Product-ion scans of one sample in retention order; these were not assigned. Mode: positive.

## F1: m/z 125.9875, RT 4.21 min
main peaks, 25-100%: m/z 84.962; 93.024
other peaks, 0-25%: m/z 79.056; 81.071; 90.952; 91.053; 102.971; 110.040; 115.945; 120.984

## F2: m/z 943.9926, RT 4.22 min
main peaks, 25-100%: m/z 347.928; 943.990
other peaks, 0-25%: m/z 295.983; 454.884; 488.952; 498.785; 527.729; 570.851; 695.826; 731.329

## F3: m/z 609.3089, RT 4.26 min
main peaks, 25-100%: m/z 609.308
other peaks, 0-25%: m/z 287.051; 302.352; 363.235; 373.896; 402.912; 450.413; 453.012; 523.127; 538.410

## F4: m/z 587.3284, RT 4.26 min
main peaks, 25-100%: m/z 87.043; 173.083; 585.283; 587.321
other peaks, 0-25%: m/z 125.060; 131.078; 481.557; 492.079; 509.915; 570.017

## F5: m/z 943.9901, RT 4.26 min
main peaks, 25-100%: m/z 943.984
other peaks, 0-25%: m/z 238.143; 415.028; 415.395; 430.954; 464.864; 597.097; 611.360; 717.134; 909.720

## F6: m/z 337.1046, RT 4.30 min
main peaks, 25-100%: m/z 337.105
other peaks, 0-25%: m/z 120.083; 167.016; 171.022; 173.011; 195.000; 256.103; 266.915; 318.051; 321.120

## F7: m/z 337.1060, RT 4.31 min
main peaks, 25-100%: m/z 337.108
other peaks, 0-25%: m/z 123.084; 161.076; 162.024; 224.058; 224.945; 232.852; 232.952; 253.998; 279.066

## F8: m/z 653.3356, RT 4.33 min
main peaks, 25-100%: m/z 653.336
other peaks, 0-25%: m/z 155.070; 324.908; 403.415; 449.531; 527.225; 556.870; 592.001; 633.346; 650.110

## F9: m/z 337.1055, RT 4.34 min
main peaks, 25-100%: m/z 335.156; 337.106
other peaks, 0-25%: m/z 89.057; 126.049; 129.052; 133.090; 161.066; 227.068; 251.090; 277.098

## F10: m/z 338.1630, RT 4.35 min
main peaks, 25-100%: m/z 338.161
other peaks, 0-25%: m/z 131.002; 133.088; 145.048; 170.026; 234.071; 242.976; 263.167; 303.139; 336.162

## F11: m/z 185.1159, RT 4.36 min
main peaks, 25-100%: m/z 185.115
other peaks, 0-25%: m/z 75.028; 139.930; 145.104; 145.955; 154.998; 160.971; 163.118; 165.990; 181.130

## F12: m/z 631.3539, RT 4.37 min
main peaks, 25-100%: m/z 87.045; 89.062; 133.089; 305.163; 629.315; 631.352
other peaks, 0-25%: m/z 151.103; 155.070; 184.872; 545.966

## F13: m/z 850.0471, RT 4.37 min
main peaks, 25-100%: m/z 808.003
other peaks, 0-25%: m/z 195.908; 228.937; 299.924; 446.667; 543.961; 675.991; 693.995; 807.931; 809.010

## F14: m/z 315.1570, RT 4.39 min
main peaks, 25-100%: m/z 315.159
other peaks, 0-25%: m/z 89.062; 144.077; 149.065; 189.043; 207.058; 233.069; 262.123; 293.146; 303.116

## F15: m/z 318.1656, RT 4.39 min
main peaks, 25-100%: m/z 318.169
other peaks, 0-25%: m/z 99.052; 136.927; 184.922; 193.001; 225.164; 245.018; 245.068; 246.997; 316.159

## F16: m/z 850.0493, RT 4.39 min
main peaks, 25-100%: m/z 807.999
other peaks, 0-25%: m/z 110.079; 227.932; 369.008; 408.928; 462.899; 675.978; 808.969; 809.021; 850.061

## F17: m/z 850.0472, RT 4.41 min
main peaks, 25-100%: m/z 808.003
other peaks, 0-25%: m/z 288.002; 336.153; 438.726; 491.961; 808.999; 810.009; 847.451; 848.448; 850.039

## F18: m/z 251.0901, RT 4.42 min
main peaks, 25-100%: m/z 251.090
other peaks, 0-25%: m/z 80.951; 131.001; 157.071; 163.070; 181.932; 186.080; 190.996; 241.075; 249.178

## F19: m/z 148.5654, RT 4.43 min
main peaks, 25-100%: m/z 105.035; 105.965
other peaks, 0-25%: m/z 125.051; 134.946; 134.965; 136.945; 139.056; 143.045; 144.947; 146.971

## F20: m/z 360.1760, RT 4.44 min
main peaks, 25-100%: m/z 360.176
other peaks, 0-25%: m/z 89.063; 183.105; 201.011; 240.099; 259.132; 322.054; 333.914; 357.672; 358.172

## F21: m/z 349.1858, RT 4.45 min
main peaks, 25-100%: m/z 89.062; 133.088; 208.104; 261.137; 349.185
other peaks, 0-25%: m/z 87.046; 215.124; 230.109; 303.141; 347.169

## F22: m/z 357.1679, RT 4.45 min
main peaks, 25-100%: m/z 357.167
other peaks, 0-25%: m/z 87.046; 89.062; 133.089; 145.019; 164.076; 186.086; 208.102; 313.140; 335.159

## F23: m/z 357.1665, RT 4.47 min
main peaks, 25-100%: m/z 357.168
other peaks, 0-25%: m/z 83.056; 89.064; 195.127; 200.853; 210.988; 237.906; 252.135; 259.091; 335.153

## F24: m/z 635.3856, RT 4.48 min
main peaks, 25-100%: m/z 89.061; 133.087; 177.114; 635.380
other peaks, 0-25%: m/z 87.046; 175.100; 221.135; 265.173; 309.197; 441.269

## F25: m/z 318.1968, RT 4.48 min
main peaks, 25-100%: m/z 80.056; 89.060; 102.069; 124.082; 133.086; 155.101; 177.111
other peaks, 0-25%: m/z 87.046; 90.063; 133.005

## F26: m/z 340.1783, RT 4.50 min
main peaks, 25-100%: m/z 340.178
other peaks, 0-25%: m/z 85.066; 155.071; 205.040; 234.944; 249.059; 293.152; 326.029; 338.109; 338.168

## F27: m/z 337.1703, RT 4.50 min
main peaks, 25-100%: m/z 166.978; 337.173
other peaks, 0-25%: m/z 89.063; 131.004; 174.075; 277.104; 296.157; 315.158; 331.213; 335.158

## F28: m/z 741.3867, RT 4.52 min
main peaks, 25-100%: m/z 741.387
other peaks, 0-25%: m/z 133.083; 135.001; 243.127; 296.932; 483.128; 513.429; 678.936; 722.433; 738.424

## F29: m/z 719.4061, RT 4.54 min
main peaks, 25-100%: m/z 89.062; 133.087; 177.113; 305.166; 719.407
other peaks, 0-25%: m/z 129.059; 221.144; 239.154; 303.161; 437.236

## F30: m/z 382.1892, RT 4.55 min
main peaks, 25-100%: m/z 382.190
other peaks, 0-25%: m/z 89.060; 100.053; 162.019; 175.073; 190.047; 331.217; 360.247; 372.199; 374.762

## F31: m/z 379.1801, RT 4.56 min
main peaks, 25-100%: m/z 379.182
other peaks, 0-25%: m/z 89.061; 133.088; 151.096; 166.090; 230.116; 234.951; 263.129; 357.676; 371.199

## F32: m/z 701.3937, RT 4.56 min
main peaks, 25-100%: m/z 701.393
other peaks, 0-25%: m/z 89.060; 133.086; 504.918; 644.003; 645.018; 681.418; 698.359; 698.441; 699.366

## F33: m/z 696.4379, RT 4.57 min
main peaks, 25-100%: m/z 89.061; 133.085; 679.410; 696.438
other peaks, 0-25%: m/z 87.048; 131.071; 177.113; 352.363; 680.408; 681.426

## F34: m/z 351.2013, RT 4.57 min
main peaks, 25-100%: m/z 89.061; 133.087; 144.079; 166.090; 177.116
other peaks, 0-25%: m/z 102.069; 124.084; 188.101; 221.141; 270.973

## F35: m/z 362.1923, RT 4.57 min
main peaks, 25-100%: m/z 362.192
other peaks, 0-25%: m/z 89.061; 133.087; 154.091; 163.101; 166.092; 188.107; 351.206; 359.677; 360.181

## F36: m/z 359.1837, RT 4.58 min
main peaks, 25-100%: m/z 359.182
other peaks, 0-25%: m/z 89.061; 133.089; 166.090; 188.106; 207.053; 233.073; 251.082; 277.091; 337.165

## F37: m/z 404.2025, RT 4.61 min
main peaks, 25-100%: m/z 404.202
other peaks, 0-25%: m/z 89.062; 90.065; 133.087; 230.116; 274.140; 393.212; 393.716; 401.696; 402.194

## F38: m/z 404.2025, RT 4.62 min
main peaks, 25-100%: m/z 404.202
other peaks, 0-25%: m/z 89.062; 99.048; 133.088; 221.140; 252.126; 393.213; 393.713; 401.697; 402.198

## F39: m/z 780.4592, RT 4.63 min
main peaks, 25-100%: m/z 89.061; 133.088; 763.430; 780.459
other peaks, 0-25%: m/z 99.044; 177.113; 221.150; 693.981; 694.987; 764.436

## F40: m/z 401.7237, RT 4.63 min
main peaks, 25-100%: m/z 89.062; 133.087; 207.054; 208.099; 349.184; 393.213
other peaks, 0-25%: m/z 177.115; 186.086; 230.112; 238.098

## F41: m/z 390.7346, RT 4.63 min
main peaks, 25-100%: m/z 89.062; 111.047; 129.058; 133.086; 155.073; 197.114; 241.137; 305.164; 347.178; 382.214

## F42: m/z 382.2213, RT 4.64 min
main peaks, 25-100%: m/z 87.046; 89.061; 133.087; 144.078; 166.093; 177.116; 188.105; 197.114
other peaks, 0-25%: m/z 155.068; 210.119

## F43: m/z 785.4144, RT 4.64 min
main peaks, 25-100%: m/z 785.414
other peaks, 0-25%: m/z 176.104; 198.017; 260.143; 268.939; 502.877; 637.294; 688.195; 710.838; 764.429

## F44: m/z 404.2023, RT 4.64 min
main peaks, 25-100%: m/z 89.061; 404.203
other peaks, 0-25%: m/z 133.087; 177.114; 219.985; 312.956; 379.681; 392.193; 401.696; 402.197

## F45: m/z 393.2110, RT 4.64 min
main peaks, 25-100%: m/z 89.061; 131.004; 133.085
other peaks, 0-25%: m/z 99.042; 122.095; 223.046; 252.127; 306.974; 349.841; 393.214

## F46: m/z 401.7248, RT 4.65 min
main peaks, 25-100%: m/z 89.062; 133.087; 185.022; 188.106; 231.897; 331.753; 390.729; 393.704
other peaks, 0-25%: m/z 87.045; 166.088

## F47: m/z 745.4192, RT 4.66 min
main peaks, 25-100%: m/z 745.418
other peaks, 0-25%: m/z 89.062; 171.062; 459.228; 480.672; 520.965; 654.440; 741.371; 741.469; 742.476

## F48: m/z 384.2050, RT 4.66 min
main peaks, 25-100%: m/z 384.205
other peaks, 0-25%: m/z 87.047; 89.062; 111.042; 133.088; 144.081; 210.117; 327.210; 381.699; 382.196

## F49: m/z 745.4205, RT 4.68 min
main peaks, 25-100%: m/z 745.418
other peaks, 0-25%: m/z 115.037; 214.937; 407.024; 408.772; 504.911; 505.470; 530.060; 579.631; 641.212

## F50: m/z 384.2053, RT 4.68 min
main peaks, 25-100%: m/z 384.201
other peaks, 0-25%: m/z 87.047; 89.061; 120.050; 166.091; 177.110; 210.117; 288.944; 312.912; 382.199

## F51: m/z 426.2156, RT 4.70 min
main peaks, 25-100%: m/z 426.216
other peaks, 0-25%: m/z 89.061; 133.088; 177.109; 252.131; 261.132; 415.224; 423.709; 424.209; 424.716

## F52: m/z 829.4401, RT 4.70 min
main peaks, 25-100%: m/z 829.438
other peaks, 0-25%: m/z 133.091; 134.095; 177.113; 588.784; 763.980; 773.890; 810.484; 825.483; 826.505

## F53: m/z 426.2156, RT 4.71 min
main peaks, 25-100%: m/z 426.214
other peaks, 0-25%: m/z 87.045; 89.063; 111.044; 259.950; 347.202; 362.074; 423.204; 423.703; 424.220

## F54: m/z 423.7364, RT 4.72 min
main peaks, 25-100%: m/z 87.049; 89.058; 133.087; 204.095; 230.114; 252.127; 296.157; 347.164; 355.101; 415.218

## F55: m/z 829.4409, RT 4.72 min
main peaks, 25-100%: m/z 829.443
other peaks, 0-25%: m/z 250.933; 280.932; 324.940; 456.931; 531.051; 580.525; 644.002; 825.459; 827.108

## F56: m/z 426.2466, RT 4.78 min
main peaks, 25-100%: m/z 89.061; 133.086
other peaks, 0-25%: m/z 78.041; 83.053; 87.047; 111.044; 144.079; 177.114; 197.111; 210.119

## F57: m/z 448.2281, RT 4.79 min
main peaks, 25-100%: m/z 448.228
other peaks, 0-25%: m/z 89.061; 99.048; 230.116; 296.155; 305.159; 393.210; 437.230; 445.216; 445.729

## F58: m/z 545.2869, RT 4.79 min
main peaks, 25-100%: m/z 542.275; 545.286
other peaks, 0-25%: m/z 89.058; 133.087; 177.113; 393.216; 507.499; 526.499; 534.304; 542.776

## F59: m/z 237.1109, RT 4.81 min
main peaks, 25-100%: m/z 123.044; 237.110
other peaks, 0-25%: m/z 80.967; 131.045; 148.049; 154.939; 179.115; 204.047; 215.083; 216.932

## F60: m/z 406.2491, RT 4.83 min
main peaks, 25-100%: m/z 89.060; 133.087; 177.116
other peaks, 0-25%: m/z 124.084; 155.101; 203.128; 265.078; 279.841; 332.993; 369.118

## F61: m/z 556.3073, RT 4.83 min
main peaks, 25-100%: m/z 89.060; 111.050; 133.089; 177.117; 217.107; 305.162; 556.305
other peaks, 0-25%: m/z 195.123; 261.124; 393.214

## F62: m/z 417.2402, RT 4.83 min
main peaks, 25-100%: m/z 89.062; 133.090; 146.096; 166.090; 210.120; 233.066
other peaks, 0-25%: m/z 99.045; 144.080; 254.116; 402.456

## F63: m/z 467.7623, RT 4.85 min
main peaks, 25-100%: m/z 89.062; 133.088; 155.071; 230.109; 252.126; 274.137; 318.165; 435.221; 459.248; 459.756

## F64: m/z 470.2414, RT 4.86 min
main peaks, 25-100%: m/z 470.242
other peaks, 0-25%: m/z 89.060; 252.125; 254.151; 318.680; 375.200; 428.486; 459.251; 467.235; 467.723

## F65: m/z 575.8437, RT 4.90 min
main peaks, 25-100%: m/z 87.046; 89.061; 133.087; 349.182; 567.331
other peaks, 0-25%: m/z 177.116; 305.156; 393.210; 437.227; 525.283

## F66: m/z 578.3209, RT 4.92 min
main peaks, 25-100%: m/z 89.061; 111.047; 133.086; 177.115; 217.106; 305.159; 329.186; 393.208; 437.233; 481.270

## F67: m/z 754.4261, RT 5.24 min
main peaks, 25-100%: m/z 89.061; 133.087; 177.113
other peaks, 0-25%: m/z 283.175; 287.148; 349.187; 437.233; 481.266; 569.313; 751.385

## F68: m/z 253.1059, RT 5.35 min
main peaks, 25-100%: m/z 121.063; 123.044; 137.059; 174.014; 179.064; 253.103
other peaks, 0-25%: m/z 131.005; 134.966; 180.067; 237.148

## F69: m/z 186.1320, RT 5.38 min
main peaks, 25-100%: m/z 127.096; 145.105; 163.117
other peaks, 0-25%: m/z 75.027; 128.955; 163.940; 164.118; 181.014; 181.127; 186.131

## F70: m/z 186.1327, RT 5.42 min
main peaks, 25-100%: m/z 127.094; 145.105; 163.117
other peaks, 0-25%: m/z 75.029; 77.007; 89.043; 93.037; 99.065; 116.991; 181.131

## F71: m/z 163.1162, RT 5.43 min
main peaks, 25-100%: m/z 79.023; 137.056; 145.067
other peaks, 0-25%: m/z 77.000; 104.031; 116.971; 119.023; 119.045; 134.025; 152.056

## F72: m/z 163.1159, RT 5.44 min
main peaks, 25-100%: m/z 109.017; 114.955; 119.047; 126.045; 127.975; 128.054; 132.965; 137.060; 140.063; 149.064

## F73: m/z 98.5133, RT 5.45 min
main peaks, 25-100%: m/z 87.007; 95.004; 96.010; 97.009

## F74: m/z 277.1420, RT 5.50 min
main peaks, 25-100%: m/z 277.144
other peaks, 0-25%: m/z 79.056; 95.087; 160.200; 174.971; 230.955; 232.104; 251.077; 254.075; 261.157

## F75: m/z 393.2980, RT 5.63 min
main peaks, 25-100%: m/z 229.076; 393.295
other peaks, 0-25%: m/z 114.924; 140.073; 201.103; 213.014; 255.004; 272.953; 302.003; 336.146

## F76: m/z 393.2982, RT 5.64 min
main peaks, 25-100%: m/z 393.298
other peaks, 0-25%: m/z 145.015; 164.120; 209.085; 232.847; 285.821; 332.995; 355.030; 359.923; 365.197

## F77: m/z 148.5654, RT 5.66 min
main peaks, 25-100%: m/z 105.962; 114.017; 123.966; 124.962
other peaks, 0-25%: m/z 116.011; 117.975; 118.024; 118.999; 134.997; 144.945

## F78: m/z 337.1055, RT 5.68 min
main peaks, 25-100%: m/z 337.105
other peaks, 0-25%: m/z 95.051; 123.081; 126.010; 159.018; 221.034; 237.084; 256.118; 325.103; 335.230

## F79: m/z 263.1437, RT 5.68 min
main peaks, 25-100%: m/z 191.093; 196.007; 200.100; 201.097; 263.147
other peaks, 0-25%: m/z 157.002; 163.005; 172.995; 194.101; 221.039

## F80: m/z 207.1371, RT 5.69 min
main peaks, 25-100%: m/z 207.137
other peaks, 0-25%: m/z 84.963; 104.021; 125.983; 128.985; 143.998; 149.111; 161.012; 164.987; 184.984

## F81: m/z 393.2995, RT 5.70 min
main peaks, 25-100%: m/z 393.298
other peaks, 0-25%: m/z 131.009; 174.917; 178.003; 180.926; 231.092; 246.137; 280.016; 329.067; 349.960

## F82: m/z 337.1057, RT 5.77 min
main peaks, 25-100%: m/z 181.086; 337.103
other peaks, 0-25%: m/z 128.992; 165.071; 182.956; 223.044; 265.082; 273.180; 277.026; 335.184

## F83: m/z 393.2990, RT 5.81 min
main peaks, 25-100%: m/z 131.001; 393.296
other peaks, 0-25%: m/z 176.991; 195.996; 257.067; 323.028; 352.964; 357.058; 358.175; 391.131

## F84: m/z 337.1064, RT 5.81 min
main peaks, 25-100%: m/z 337.106
other peaks, 0-25%: m/z 114.959; 115.036; 167.019; 207.958; 226.011; 256.908; 293.992; 331.212; 335.186

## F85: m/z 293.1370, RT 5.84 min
main peaks, 25-100%: m/z 163.078; 293.139
other peaks, 0-25%: m/z 113.965; 177.091; 216.062; 245.154; 250.901; 252.961; 277.220; 281.147

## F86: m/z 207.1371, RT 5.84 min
main peaks, 25-100%: m/z 207.136
other peaks, 0-25%: m/z 80.949; 100.993; 112.991; 125.986; 147.065; 162.009; 167.104; 189.154; 195.972

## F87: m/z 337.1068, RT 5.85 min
main peaks, 25-100%: m/z 337.104
other peaks, 0-25%: m/z 137.060; 147.963; 214.986; 223.064; 228.141; 233.111; 247.054; 268.078; 298.675

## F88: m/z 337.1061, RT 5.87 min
main peaks, 25-100%: m/z 337.105
other peaks, 0-25%: m/z 131.000; 209.974; 233.977; 237.969; 239.067; 253.949; 267.167; 294.977; 296.986

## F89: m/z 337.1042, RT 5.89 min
main peaks, 25-100%: m/z 337.107
other peaks, 0-25%: m/z 115.076; 165.005; 193.083; 240.004; 261.020; 266.982; 284.892; 290.824; 309.104

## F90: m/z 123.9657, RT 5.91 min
main peaks, 25-100%: m/z 79.057; 81.070; 84.964; 99.947; 111.080; 114.034; 114.948; 116.966; 121.988; 123.969

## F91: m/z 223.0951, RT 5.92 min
main peaks, 25-100%: m/z 159.969; 219.020; 223.096
other peaks, 0-25%: m/z 141.921; 149.010; 191.005; 198.138; 200.977; 201.006; 201.048

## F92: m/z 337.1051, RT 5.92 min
main peaks, 25-100%: m/z 121.066; 157.016; 275.078; 337.104
other peaks, 0-25%: m/z 188.024; 253.974; 286.892; 316.113; 317.105; 332.223

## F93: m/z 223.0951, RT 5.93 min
main peaks, 25-100%: m/z 183.000; 219.018; 223.098
other peaks, 0-25%: m/z 92.061; 135.003; 141.961; 154.949; 164.917; 164.985; 201.006

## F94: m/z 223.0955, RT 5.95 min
main peaks, 25-100%: m/z 201.008; 223.096
other peaks, 0-25%: m/z 113.965; 130.998; 141.962; 149.017; 159.932; 182.949; 182.998; 188.027

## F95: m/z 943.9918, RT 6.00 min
main peaks, 25-100%: m/z 943.989
other peaks, 0-25%: m/z 153.106; 223.917; 380.904; 430.866; 437.949; 505.955; 687.947; 694.909; 743.941

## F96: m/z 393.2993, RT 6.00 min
main peaks, 25-100%: m/z 393.297
other peaks, 0-25%: m/z 149.021; 185.933; 206.091; 215.903; 218.948; 266.995; 286.969; 320.974; 326.119

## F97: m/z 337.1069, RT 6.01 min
main peaks, 25-100%: m/z 337.109
other peaks, 0-25%: m/z 139.010; 149.014; 203.058; 205.028; 219.061; 221.009; 230.908; 276.887; 294.001

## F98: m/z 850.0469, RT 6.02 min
main peaks, 25-100%: m/z 807.999
other peaks, 0-25%: m/z 210.917; 219.038; 246.915; 489.380; 549.161; 675.991; 737.162; 809.015; 850.041

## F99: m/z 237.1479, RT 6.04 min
main peaks, 25-100%: m/z 237.145
other peaks, 0-25%: m/z 131.000; 149.015; 152.980; 160.056; 161.077; 169.869; 171.999; 195.022; 212.988

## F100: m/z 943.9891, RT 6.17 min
main peaks, 25-100%: m/z 633.847; 944.001
other peaks, 0-25%: m/z 310.866; 320.746; 442.038; 576.311; 653.017; 667.040; 675.429; 723.915

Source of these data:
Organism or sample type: Mus musculus
Mass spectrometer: maXis 4G
Preparation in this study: Plasma extracted with 100% methanol, lyophilized, resuspended in 50:50 methanol:water; undiluted and 10x dilution injected; LC-MS/MS on maXis 4G qTOF.
Sample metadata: dose: 10x dilution; material: peripheral blood plasma; extract: methanol; setting: specific-pathogen-free
Data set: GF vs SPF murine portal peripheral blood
